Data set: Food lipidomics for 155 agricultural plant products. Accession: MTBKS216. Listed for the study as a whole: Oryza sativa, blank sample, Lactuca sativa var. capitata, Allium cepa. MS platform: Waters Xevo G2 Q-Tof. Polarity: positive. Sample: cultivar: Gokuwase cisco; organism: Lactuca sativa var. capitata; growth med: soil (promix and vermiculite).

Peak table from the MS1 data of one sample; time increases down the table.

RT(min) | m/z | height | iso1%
1.78 | 355.2815 | 1.2e3 | -
1.78 | 619.4375 | 7.7e2 | -
1.78 | 349.2520 | 4.8e2 | -
1.78 | 575.3589 | 3.7e2 | -
1.78 | 261.2374 | 3.2e2 | -
1.78 | 599.4194 | 3.1e2 | -
1.78 | 171.1518 | 3.0e2 | -
1.80 | 574.3737 | 1.0e3 | -
1.80 | 633.4093 | 7.0e2 | -
1.80 | 597.3929 | 5.8e2 | 28
1.80 | 539.3149 | 5.0e2 | -
1.81 | 603.4070 | 6.7e2 | -
1.81 | 672.4274 | 6.6e2 | -
1.81 | 585.4187 | 5.0e2 | -
1.83 | 677.3797 | 5.9e2 | -
1.83 | 1009.2787 | 5.6e2 | -
1.83 | 603.4258 | 5.4e2 | -
1.83 | 548.3448 | 3.8e2 | -
1.84 | 1001.0494 | 4.5e2 | -
1.84 | 1333.0889 | 4.0e2 | -
1.85 | 985.8008 | 4.3e2 | -
1.85 | 672.4121 | 3.7e2 | -
1.86 | 999.0556 | 1.4e3 | 142
1.86 | 602.4265 | 1.3e3 | -
1.86 | 985.0525 | 1.0e3 | -
1.86 | 998.8059 | 8.5e2 | -
1.86 | 1332.4159 | 4.6e2 | -
1.86 | 996.1646 | 3.6e2 | -
1.87 | 985.5719 | 6.0e2 | -
1.87 | 852.4143 | 4.1e2 | -
1.87 | 1331.7544 | 3.7e2 | -
1.87 | 995.0635 | 2.9e2 | -
1.87 | 985.3135 | 7.2e2 | 117
1.87 | 852.4408 | 3.3e2 | -
1.87 | 740.4571 | 3.0e2 | -
1.88 | 617.4124 | 8.9e2 | -
1.88 | 600.4235 | 7.8e2 | -
1.88 | 170.1259 | 5.3e2 | -
1.88 | 615.2445 | 5.3e2 | -
1.88 | 344.3161 | 5.3e2 | -
